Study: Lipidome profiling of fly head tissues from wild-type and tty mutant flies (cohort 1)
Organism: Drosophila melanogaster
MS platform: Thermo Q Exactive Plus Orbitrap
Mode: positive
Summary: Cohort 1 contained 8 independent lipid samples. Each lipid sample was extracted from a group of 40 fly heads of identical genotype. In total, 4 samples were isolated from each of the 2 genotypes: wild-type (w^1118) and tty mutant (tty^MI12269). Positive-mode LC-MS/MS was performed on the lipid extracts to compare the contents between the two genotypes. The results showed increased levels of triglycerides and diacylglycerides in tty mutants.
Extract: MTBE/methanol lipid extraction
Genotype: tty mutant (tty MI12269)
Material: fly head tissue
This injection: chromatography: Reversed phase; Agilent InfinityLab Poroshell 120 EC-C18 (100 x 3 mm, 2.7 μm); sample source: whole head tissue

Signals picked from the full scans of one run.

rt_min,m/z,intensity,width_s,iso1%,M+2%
12.60,514.447,9.4e4,8,-,-
12.60,871.530,7.7e4,20,-,-
12.60,413.341,6.9e4,11,-,-
12.60,929.585,6.3e4,6,-,-
12.60,430.425,5.5e4,4,-,-
12.61,486.415,5.2e5,12,30,-
12.61,788.508,5.2e5,18,-,-
12.61,498.415,4.4e5,11,36,-
12.61,748.547,2.4e5,13,53,-
12.61,492.477,2.1e5,11,-,-
12.61,700.488,2.0e5,12,49,-
12.61,798.564,1.4e5,13,-,-
12.61,395.388,1.3e5,21,-,-
12.61,794.722,1.1e5,8,75,-
12.61,698.475,8.2e4,4,-,-
12.61,309.315,7.6e4,50,-,-
12.61,793.567,7.4e4,5,-,-
12.61,644.903,7.2e4,6,-,-
12.61,451.378,6.2e4,11,-,-
12.61,628.213,5.7e4,7,-,-
12.61,476.422,5.5e5,10,11,-
12.61,399.346,4.2e5,26,-,-
12.61,648.459,2.1e5,13,-,-
12.61,530.478,1.2e5,9,-,-
12.61,801.575,1.2e5,9,-,-
12.61,530.442,6.5e4,3,-,-
12.61,327.078,6.5e4,6,-,-
12.61,366.264,6.2e4,10,-,-
12.61,504.453,5.2e4,7,-,-
12.62,479.370,5.6e5,11,34,-
12.62,516.462,7.9e4,11,-,-
12.62,353.174,6.4e4,15,-,-
12.63,849.549,3.7e5,16,-,-
12.63,544.493,2.2e5,8,34,-
12.63,431.179,2.1e5,11,33,-
12.63,644.402,1.6e5,8,-,-
12.63,824.483,8.7e4,14,-,-
12.63,571.476,8.1e4,8,-,-
12.63,591.947,7.7e4,19,-,-
12.63,492.460,7.4e4,7,-,-
